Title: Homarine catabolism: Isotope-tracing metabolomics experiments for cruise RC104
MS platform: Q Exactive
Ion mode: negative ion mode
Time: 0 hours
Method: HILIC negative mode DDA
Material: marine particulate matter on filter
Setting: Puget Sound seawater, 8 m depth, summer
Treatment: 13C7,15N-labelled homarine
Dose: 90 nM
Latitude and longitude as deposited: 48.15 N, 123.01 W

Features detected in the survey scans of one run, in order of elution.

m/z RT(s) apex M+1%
95.979 691 2.1e5 14
128.031 692 2.0e5 -
133.984 695 1.7e5 -
75.993 695 3.0e5 -
134.981 697 2.0e5 -
74.992 698 2.2e6 -
61.995 698 1.3e6 -
76.990 698 3.9e5 -
115.002 698 1.5e5 -
132.983 700 7.4e5 -
190.974 701 1.8e5 -
145.061 703 1.1e5 -
165.018 707 7.7e5 -
121.028 711 3.3e5 8
214.081 715 1.1e5 -
341.108 718 1.1e5 18
61.000 719 1.1e5 -
128.034 734 1.6e5 -
186.025 735 1.5e5 8
61.001 735 1.2e5 -
146.045 737 1.5e6 6
102.055 737 2.1e5 -
214.081 737 1.2e5 -
75.993 744 2.7e5 -
317.054 746 1.5e5 -
61.001 746 1.1e5 -
83.024 750 3.1e5 -
145.051 750 1.2e5 9
92.024 750 1.1e5 -
61.000 754 1.0e5 -
214.081 759 1.4e5 -
61.987 761 1.5e6 -
107.035 763 4.0e5 -
91.029 763 2.4e5 -
131.035 763 1.2e5 -
75.993 767 2.7e5 -
132.029 767 1.2e5 -
61.001 767 1.2e5 -
61.987 769 1.6e6 -
214.081 769 1.3e5 -
117.018 770 1.6e5 -
107.035 774 3.5e5 -
145.051 774 1.3e5 -
120.055 774 9.8e4 -
131.035 774 9.4e4 -
61.987 776 1.6e6 -
214.081 782 1.3e5 -
61.017 785 1.0e5 -
145.051 786 1.3e5 -
92.024 786 1.1e5 -
214.080 793 1.1e5 -
145.051 799 1.1e5 -
165.018 803 1.6e5 10
61.001 803 1.2e5 -
103.002 807 1.0e5 -
206.952 810 1.3e5 -
106.040 816 1.6e6 5
107.035 816 4.1e5 4
145.051 816 1.4e5 -
105.045 816 1.0e5 -
136.050 816 9.6e4 -
148.051 817 1.0e5 -
133.013 821 3.0e5 6
61.001 822 1.7e5 -
214.081 823 1.3e5 -
61.987 827 1.7e6 -
61.017 827 1.2e5 -
145.051 828 1.0e5 9
90.970 830 1.8e6 -
61.017 830 1.0e5 -
148.961 835 3.2e5 -
61.000 836 1.1e5 -
140.964 840 1.4e5 -
61.001 842 1.1e5 -
140.964 849 1.2e5 -
157.015 867 1.2e5 -
141.000 867 1.0e5 -
96.712 868 6.1e5 -
118.941 868 6.0e5 -
218.894 869 3.0e5 -
457.889 869 1.2e5 -
62.996 870 5.2e6 -
106.040 870 3.0e6 -
216.896 870 2.1e6 -
83.024 870 1.3e6 -
152.917 870 9.6e5 -
109.039 870 7.9e5 -
91.029 870 4.6e5 -
81.045 870 3.1e5 -
74.023 870 1.6e5 -
61.995 871 6.5e6 -
138.936 871 5.5e5 -
213.074 871 2.5e5 -
213.071 871 1.6e5 -
61.036 871 1.4e5 -
283.264 871 1.3e5 -
226.054 871 1.2e5 -
61.115 872 6.2e5 -
97.047 872 4.4e5 -
137.940 872 3.6e5 -
61.036 872 2.7e5 -
96.713 873 1.4e6 -
61.001 873 6.9e5 -
96.940 873 4.4e5 -
96.973 873 2.9e5 -
194.225 873 1.9e5 -
138.935 873 1.7e5 -
195.632 873 1.6e5 -
413.832 873 1.4e5 -
96.936 873 1.4e5 -
205.159 873 1.3e5 -
106.040 874 1.7e6 -
61.001 874 5.8e5 -
83.024 874 5.7e5 -
96.971 874 3.0e5 -
97.048 874 2.8e5 -
96.941 875 1.3e6 -
414.828 875 2.0e5 -
100.954 875 1.7e5 -
317.861 875 1.6e5 -
96.976 876 1.3e6 -
195.931 876 3.5e5 -
215.074 876 2.4e5 -
255.233 876 2.0e5 -
198.927 876 1.7e5 -
95.951 876 1.6e5 -
194.977 876 1.2e5 -
97.958 877 6.4e6 -
79.956 877 1.7e6 -
330.842 877 1.5e6 -
292.895 877 1.4e6 -
412.831 877 7.0e5 -
84.008 877 2.7e5 -
96.959 878 7.8e8 0
314.864 878 5.2e6 13
216.909 878 1.3e6 -
97.963 878 1.1e6 -
100.959 878 2.5e5 -
107.944 878 2.4e5 -
198.918 878 2.3e5 -
123.714 878 1.6e5 -
625.792 878 1.2e5 -
194.927 879 1.1e8 -
196.923 879 9.3e6 -
196.931 879 1.8e6 -
195.926 879 1.5e6 -
176.916 879 1.4e6 -
218.894 879 2.6e5 -
75.007 879 2.4e5 -
95.951 879 2.1e5 -
332.838 879 1.7e5 -
98.948 879 1.4e5 -
232.874 880 7.1e5 -
61.996 880 6.2e5 -
123.692 880 1.3e5 -
96.953 880 2.9e6 -
96.908 880 1.6e6 -
96.977 880 1.3e6 -
97.206 880 6.0e5 -
428.809 880 2.0e5 -
194.783 880 1.8e5 -
97.009 881 1.6e6 -
61.017 881 8.5e5 -
96.870 881 6.3e5 -
96.974 881 5.8e5 -
98.965 881 5.2e5 -
435.920 881 4.5e5 -
217.897 881 3.5e5 -
214.081 881 2.7e5 -
294.890 881 1.5e5 -
97.206 882 1.3e6 -
96.713 882 1.3e6 -
96.968 882 1.2e6 -
61.115 882 5.9e5 -
218.894 882 3.2e5 -
532.768 882 1.3e5 -
174.937 884 1.7e5 -
61.987 885 2.6e6 -
96.953 885 1.7e6 -
61.017 885 5.5e5 -
218.905 885 3.9e5 -
138.936 885 3.7e5 -
137.940 886 4.0e5 -
205.159 886 1.1e5 -
283.264 889 1.0e5 -
97.206 890 2.9e5 -
96.713 892 5.6e5 -
61.017 892 3.9e5 -
95.951 892 9.6e4 -
136.939 892 3.0e6 11
61.987 892 2.7e6 -
214.080 892 1.7e5 -
103.998 893 4.6e5 -
96.909 894 1.5e5 -
106.040 896 2.7e6 -
107.035 896 7.9e5 -
109.039 896 6.4e5 -
83.024 896 6.2e5 -
91.029 896 4.2e5 -
132.056 896 3.0e5 -
